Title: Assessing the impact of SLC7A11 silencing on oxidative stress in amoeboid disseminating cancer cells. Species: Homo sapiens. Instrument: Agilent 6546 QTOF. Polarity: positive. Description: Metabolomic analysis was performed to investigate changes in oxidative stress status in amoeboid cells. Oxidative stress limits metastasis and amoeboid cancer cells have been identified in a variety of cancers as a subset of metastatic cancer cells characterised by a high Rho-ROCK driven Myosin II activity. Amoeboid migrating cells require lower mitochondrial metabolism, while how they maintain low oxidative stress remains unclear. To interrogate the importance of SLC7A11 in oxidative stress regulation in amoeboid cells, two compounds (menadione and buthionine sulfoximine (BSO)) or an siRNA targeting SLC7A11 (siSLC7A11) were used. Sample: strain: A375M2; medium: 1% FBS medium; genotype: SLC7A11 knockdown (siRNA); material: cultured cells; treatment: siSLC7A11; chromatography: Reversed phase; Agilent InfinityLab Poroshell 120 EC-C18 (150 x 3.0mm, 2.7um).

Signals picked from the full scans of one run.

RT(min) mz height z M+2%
14.92 654.768 4.8e3 - -
14.92 418.865 4.2e3 - -
14.92 594.838 4.0e3 - -
14.93 285.288 8.8e3 - -
14.93 296.329 4.6e3 - -
14.93 648.752 3.9e3 - -
14.95 301.283 9.5e3 - -
14.95 240.230 7.4e3 - -
14.95 394.851 5.5e3 - -
14.95 522.351 4.9e3 1 -
14.95 372.868 3.9e3 - -
14.97 320.329 4.5e3 - -
14.97 407.203 3.9e3 - -
14.98 252.863 4.4e3 - -
15.00 318.298 1.9e4 1 41
15.00 539.149 9.7e3 1 -
15.00 230.246 7.4e3 - -
15.00 340.280 4.3e3 - -
15.00 676.744 4.1e3 - -
15.00 202.178 4.0e3 - -
15.02 240.134 5.8e3 - -
15.02 236.908 5.1e3 - -
15.02 282.903 4.5e3 - -
15.03 255.111 5.0e3 - -
15.03 431.193 4.8e3 - -
15.05 110.008 5.7e3 - -
15.07 362.324 6.0e3 - -
15.07 610.813 4.1e3 - -
15.08 261.108 7.7e3 - -
15.08 440.857 6.2e3 - -
15.08 318.276 5.4e3 - -
15.10 214.926 9.9e3 - -
15.10 186.220 7.0e3 - -
15.10 238.251 4.2e3 - -
15.10 255.278 4.0e3 - -
15.12 266.282 5.7e3 - -
15.12 268.298 5.4e3 - -
15.12 252.267 4.9e3 - -
15.12 269.293 4.8e3 - -
15.12 224.236 4.7e3 - -
15.12 374.915 3.9e3 - -
15.13 326.314 4.4e3 - -
15.15 331.247 7.9e3 - -
15.15 548.336 7.1e3 - -
15.15 519.314 6.8e3 - -
15.15 397.339 6.6e3 - -
15.15 323.361 5.1e3 - -
15.15 400.199 4.0e3 - -
15.17 343.293 1.8e4 1 -
15.17 240.230 1.4e4 - -
15.17 365.275 6.5e3 - -
15.20 399.196 1.3e4 - -
15.20 282.903 4.3e3 - -
15.23 539.389 3.9e3 - -
15.25 523.176 6.4e3 - -
15.25 553.364 4.6e3 - -
15.27 654.769 5.2e3 - -
15.27 267.094 5.1e3 - -
15.27 626.773 4.7e3 - -
15.28 339.176 4.7e3 - -
15.30 317.152 5.0e3 - -
15.30 339.132 4.2e3 - -
15.33 487.357 3.8e3 - -
15.35 250.176 9.9e3 - -
15.35 353.387 5.1e3 - -
15.37 373.117 1.8e4 1 -
15.37 396.893 4.5e3 - -
15.38 471.216 4.0e3 - -
15.40 397.180 9.1e3 1 -
15.40 773.270 6.6e3 - -
15.40 236.908 4.1e3 - -
15.40 252.864 3.9e3 - -
15.42 200.236 9.1e3 - -
15.42 402.354 4.7e3 - -
15.43 441.206 8.3e3 1 -
15.43 320.292 7.0e3 - -
15.45 244.261 9.7e3 - -
15.45 414.330 5.2e3 - -
15.47 501.386 7.2e3 - -
15.48 227.123 1.5e4 - -
15.50 275.235 4.2e3 - -
15.50 632.786 3.9e3 - -
15.52 301.073 1.1e4 1 -
15.52 554.392 5.4e3 - -
15.52 211.143 5.3e3 - -
15.53 585.400 1.6e4 1 -
15.53 318.277 7.0e3 - -
15.53 263.234 6.2e3 - -
15.53 279.090 4.4e3 - -
15.53 443.230 4.3e3 - -
15.55 320.202 1.2e4 1 -
15.57 435.151 4.9e3 - -
15.57 348.848 4.4e3 - -
15.58 610.804 4.5e3 - -
15.58 128.018 4.3e3 - -
15.60 332.329 9.6e3 1 -
15.62 280.862 3.9e3 - -
15.63 440.858 5.7e3 - -
15.67 288.288 1.5e4 - -
15.67 475.388 7.0e3 1 -
